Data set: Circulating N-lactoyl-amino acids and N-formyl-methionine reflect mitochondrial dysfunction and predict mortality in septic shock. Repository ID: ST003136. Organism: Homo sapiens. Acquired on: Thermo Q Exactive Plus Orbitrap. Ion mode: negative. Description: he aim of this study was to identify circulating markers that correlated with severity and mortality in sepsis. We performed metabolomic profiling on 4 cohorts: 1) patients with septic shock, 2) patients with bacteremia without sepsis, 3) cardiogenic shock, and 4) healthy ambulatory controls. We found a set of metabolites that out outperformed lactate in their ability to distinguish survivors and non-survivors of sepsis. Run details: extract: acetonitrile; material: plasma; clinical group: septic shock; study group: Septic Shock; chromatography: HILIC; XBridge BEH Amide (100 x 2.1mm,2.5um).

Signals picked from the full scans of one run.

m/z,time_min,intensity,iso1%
308.135,5.04,5.4e5,-
142.051,5.04,4.8e5,-
261.029,5.04,4.5e5,-
304.071,5.04,4.3e5,-
278.062,5.04,4.0e5,-
291.103,5.04,3.8e5,-
310.115,5.04,3.5e5,-
310.091,5.04,3.2e5,-
306.086,5.04,3.0e5,-
115.053,5.04,3.0e5,-
182.043,5.04,2.6e5,-
244.067,5.04,2.2e5,-
160.061,5.04,2.1e5,-
568.321,5.04,1.9e5,-
506.135,5.04,1.8e5,-
169.062,5.04,1.6e5,-
251.102,5.04,1.3e5,-
165.019,5.04,1.1e5,-
360.131,5.06,1.0e6,-
171.077,5.06,9.4e5,-
111.020,5.06,8.5e5,-
351.141,5.06,8.2e5,-
103.004,5.06,7.7e5,-
248.072,5.06,7.6e5,-
215.136,5.06,5.7e5,-
299.136,5.06,5.3e5,-
223.020,5.06,4.7e5,-
241.108,5.06,4.2e5,-
184.098,5.06,4.0e5,-
305.023,5.06,3.0e5,-
225.055,5.06,2.9e5,-
368.124,5.06,2.9e5,-
221.160,5.06,2.8e5,-
362.146,5.06,2.3e5,-
334.126,5.06,2.1e5,-
278.118,5.06,2.1e5,-
271.104,5.06,2.1e5,-
365.120,5.06,1.8e5,-
84.009,5.06,1.7e5,-
203.067,5.06,1.7e5,-
93.010,5.06,1.6e5,-
173.093,5.06,1.6e5,-
151.043,5.06,1.5e5,-
364.161,5.06,1.4e5,-
214.997,5.06,1.3e5,-
186.077,5.06,1.1e5,-
223.159,5.06,1.0e5,-
199.098,5.08,6.9e5,-
239.060,5.08,6.8e5,-
163.025,5.08,6.1e5,-
366.151,5.08,5.1e5,-
361.134,5.08,4.3e5,-
357.161,5.08,4.0e5,-
89.021,5.08,3.8e5,-
955.909,5.08,3.1e5,-
175.072,5.08,2.5e5,-
353.157,5.08,2.2e5,-
185.158,5.08,1.8e5,-
201.113,5.08,1.8e5,-
153.059,5.08,1.6e5,-
100.004,5.08,1.5e5,-
156.067,5.08,1.3e5,-
327.101,5.08,1.3e5,-
371.139,5.08,1.2e5,-
259.013,5.10,7.3e5,-
497.749,5.10,5.7e5,-
375.141,5.10,4.8e5,-
99.045,5.10,4.2e5,-
227.078,5.10,2.5e5,-
646.320,5.10,2.4e5,-
169.070,5.10,1.5e5,-
464.301,5.10,1.5e5,-
264.073,5.10,1.5e5,-
287.150,5.10,1.4e5,-
85.005,5.12,8.8e5,-
301.114,5.12,6.1e5,-
269.078,5.12,4.9e5,-
183.089,5.12,4.4e5,-
213.985,5.12,3.9e5,-
191.056,5.12,3.3e5,-
401.076,5.12,2.4e5,-
96.009,5.12,2.1e5,-
89.015,5.12,2.0e5,-
88.004,5.12,2.0e5,-
184.993,5.12,1.9e5,-
346.089,5.12,1.9e5,-
109.041,5.12,1.7e5,-
127.051,5.12,1.7e5,-
224.066,5.12,1.6e5,-
216.926,5.12,1.6e5,-
249.062,5.12,1.5e5,-
217.003,5.12,1.1e5,-
115.003,5.12,7.9e4,-
112.986,5.14,6.8e5,-
244.076,5.14,6.4e5,-
178.977,5.14,4.4e5,-
317.093,5.14,4.2e5,-
272.098,5.14,3.7e5,-
162.023,5.14,3.3e5,-
145.062,5.14,2.9e5,-
